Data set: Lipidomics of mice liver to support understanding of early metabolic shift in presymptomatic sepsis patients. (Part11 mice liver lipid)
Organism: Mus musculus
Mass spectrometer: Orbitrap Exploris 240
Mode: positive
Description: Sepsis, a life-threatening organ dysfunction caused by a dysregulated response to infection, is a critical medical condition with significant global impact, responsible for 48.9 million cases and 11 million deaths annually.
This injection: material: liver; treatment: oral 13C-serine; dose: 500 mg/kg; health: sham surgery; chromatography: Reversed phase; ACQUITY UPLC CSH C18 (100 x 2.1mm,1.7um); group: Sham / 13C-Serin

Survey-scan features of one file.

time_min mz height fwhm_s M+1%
10.90 661.554 7.6e5 11 -
10.90 1488.100 6.7e5 7 84
10.90 788.518 6.6e5 13 48
10.90 850.488 5.8e5 12 49
10.90 817.644 4.7e5 9 53
10.90 706.578 4.1e5 9 68
10.90 699.478 2.7e5 7 40
10.90 856.506 1.6e5 11 -
10.90 783.572 1.5e5 7 -
10.90 818.478 1.5e5 12 -
10.90 1282.003 1.4e5 6 64
10.90 1491.108 1.4e5 9 -
10.92 660.556 9.0e5 8 -
10.92 828.506 6.4e5 12 51
10.92 710.395 1.5e5 14 -
10.93 748.568 3.1e5 11 -
10.93 1047.203 1.7e5 27 -
10.93 753.062 1.5e5 9 -
10.93 740.222 1.3e5 8 -
10.94 794.607 6.3e5 9 56
10.94 834.599 5.8e5 11 67
10.94 804.491 2.6e5 17 53
10.94 880.469 1.4e5 10 -
10.94 980.446 1.3e5 9 -
10.95 752.559 8.4e5 11 48
10.95 371.241 5.5e5 14 -
10.95 1044.204 2.6e5 27 -
10.95 772.575 1.8e5 17 -
10.95 350.254 1.8e5 35 -
10.95 840.457 1.4e5 11 -
10.96 912.457 1.9e5 14 -
10.96 740.528 1.3e5 9 -
10.98 755.502 1.6e5 11 54
11.00 776.559 1.2e6 12 48
11.00 771.572 4.5e5 13 -
11.01 734.572 2.0e5 12 56
11.01 739.524 1.9e5 7 -
11.09 670.188 1.6e5 11 -
11.10 746.606 8.7e5 19 48
11.19 806.569 8.0e5 12 57
11.22 800.617 1.3e6 16 51
11.22 282.905 3.4e5 135 -
11.24 613.481 1.4e5 11 -
11.27 608.525 1.6e5 11 -
11.37 862.251 2.2e5 9 79
11.37 713.591 1.4e5 10 -
11.39 834.220 1.4e6 10 80
11.40 705.486 3.3e5 11 53
11.40 226.891 1.3e5 133 -
11.42 712.289 1.6e5 10 55
11.44 689.512 4.2e5 11 49
11.44 712.587 2.9e5 11 -
11.50 662.570 2.7e5 16 57
11.52 715.606 1.3e5 11 -
11.53 796.622 5.6e5 15 55
11.54 634.541 6.7e5 13 46
11.54 700.588 6.5e5 11 53
11.54 639.496 3.7e5 14 51
11.54 999.635 1.9e5 12 67
11.55 655.470 2.8e5 13 52
11.57 782.569 8.4e5 14 53
11.59 350.892 2.8e5 129 -
11.61 688.583 3.5e5 16 -
11.62 702.599 1.3e5 16 48
11.63 766.611 1.7e5 15 54
11.64 660.553 1.0e6 17 -
11.64 665.507 6.4e5 17 -
11.64 682.484 2.0e5 18 45
11.65 702.542 1.3e5 19 -
11.67 681.481 5.4e5 18 -
11.67 666.513 3.0e5 16 -
11.69 661.558 4.6e5 15 -
11.70 822.597 1.7e5 12 58
11.71 664.458 3.8e5 17 -
11.71 689.588 1.5e5 15 37
11.72 794.569 7.5e5 12 52
11.74 770.569 8.4e5 12 51
11.76 710.572 1.5e5 13 -
11.77 1044.203 1.8e5 15 100
11.80 726.603 8.1e5 13 58
11.80 1047.202 1.3e5 17 48
11.82 622.541 1.4e5 21 56
11.83 740.619 3.6e5 13 55
11.83 728.611 1.5e5 13 -
11.88 752.559 1.2e6 13 49
11.90 838.632 1.1e6 14 59
11.93 813.622 1.3e5 15 -
11.97 862.632 3.0e5 13 62
12.01 785.653 6.1e5 14 50
12.02 759.638 8.4e5 15 54
12.04 782.569 1.3e6 13 55
12.04 778.577 1.7e5 14 55
12.05 772.621 3.1e5 17 51
12.06 301.216 2.0e5 11 24
12.08 984.237 3.4e5 13 -
12.08 804.549 1.4e5 12 -
12.09 985.237 3.4e5 13 99
12.11 1012.268 1.4e5 14 94
12.14 762.601 9.5e5 15 47
12.17 1045.204 1.7e5 13 -
12.21 1046.202 1.9e5 13 54
12.21 1044.203 1.8e5 14 -
12.25 740.266 1.5e5 10 74
12.31 782.569 8.6e5 3 53
12.31 786.601 8.2e5 3 53
12.31 806.570 6.1e5 3 -
12.31 784.583 4.7e5 3 44
12.31 808.584 2.7e5 3 51
12.31 768.554 2.6e5 3 56
12.31 834.603 2.4e5 5 71
12.33 418.880 1.4e5 128 -
12.37 589.480 2.1e5 12 -
12.38 584.525 1.5e5 14 -
12.48 949.362 2.0e5 12 -
12.48 728.560 1.6e5 12 -
12.50 811.669 1.3e6 14 58
12.50 662.572 6.6e5 10 53
12.50 676.588 3.8e5 11 54
12.50 948.360 2.1e5 13 -
12.53 639.496 1.5e6 10 48
12.53 655.470 9.2e5 11 45
12.53 898.295 1.4e5 11 -
12.54 810.599 6.9e5 16 54
12.54 920.329 3.7e5 9 67
12.54 826.632 1.4e5 9 65
12.56 758.570 6.0e5 14 56
12.56 950.360 1.6e5 12 58
12.56 872.569 1.6e5 13 52
12.58 785.653 3.8e5 14 55
12.59 715.607 1.6e5 9 -
12.60 691.528 4.2e5 13 -
12.60 707.501 3.2e5 13 -
12.62 911.238 2.0e5 10 47
12.64 686.572 7.1e5 13 51
12.65 908.238 3.9e5 12 90
12.65 714.603 3.2e5 10 -
12.66 692.532 2.2e5 12 -
12.70 667.518 1.7e5 17 -
12.74 1040.299 3.1e5 13 95
12.74 797.588 2.8e5 12 46
12.74 702.603 2.1e5 14 -
12.74 1013.268 2.0e5 13 -
12.77 665.511 1.3e6 15 47
12.77 681.485 8.8e5 17 53
12.77 688.587 5.6e5 16 48
12.77 1012.268 2.3e5 13 -
12.78 661.560 7.8e5 15 -
12.78 796.585 5.1e5 13 -
12.79 718.295 3.1e5 13 -
12.88 588.533 2.0e5 13 -
12.89 548.540 1.9e5 13 38
12.92 838.632 5.1e5 20 -
12.92 566.551 3.4e5 13 43
12.97 839.633 3.4e5 22 -
13.04 1012.268 3.0e5 9 102
13.04 988.235 2.3e5 9 -
13.04 1041.300 2.3e5 9 100
13.05 986.236 7.3e5 9 -
13.05 707.500 5.2e5 10 -
13.05 616.466 1.5e5 6 -
13.05 781.582 1.3e5 2 -
13.05 604.791 1.3e5 3 -
13.06 686.572 1.3e6 9 52
13.06 691.528 9.2e5 7 45
13.06 728.619 2.0e5 7 -
13.06 587.366 1.4e5 5 -
13.07 1046.203 2.1e5 9 52
13.07 760.463 2.0e5 14 -
13.07 1053.280 1.6e5 5 -
13.07 818.597 1.6e5 5 -
13.07 658.511 1.4e5 9 -
13.07 1100.268 1.3e5 5 -
13.08 817.945 1.5e5 5 -
13.08 1102.265 1.3e5 5 -
13.09 714.604 4.2e5 8 60
13.09 661.491 1.9e5 7 -
13.09 736.040 1.7e5 4 -
13.09 660.489 1.3e5 9 -
13.09 784.407 1.3e5 5 -
13.09 632.508 1.3e5 5 -
13.10 677.466 9.3e5 6 46
13.10 593.514 8.9e5 6 43
13.10 745.454 5.5e5 5 -
13.10 749.548 4.3e5 5 -
13.10 682.579 2.8e5 4 -
13.10 673.455 2.2e5 6 -
13.10 811.605 2.2e5 5 -
13.10 662.496 2.0e5 4 -
13.10 700.474 1.6e5 5 -
13.10 682.180 1.5e5 7 -
13.11 313.274 1.1e6 6 25
13.11 717.539 4.2e5 4 -
13.11 683.482 3.9e5 6 -
13.11 756.306 2.9e5 5 -
13.11 826.606 2.7e5 5 -
13.11 624.556 2.5e5 5 -
13.11 338.277 2.0e5 5 -
13.11 584.473 1.7e5 5 -
13.11 1034.676 1.6e5 5 -
13.11 602.447 1.3e5 7 -
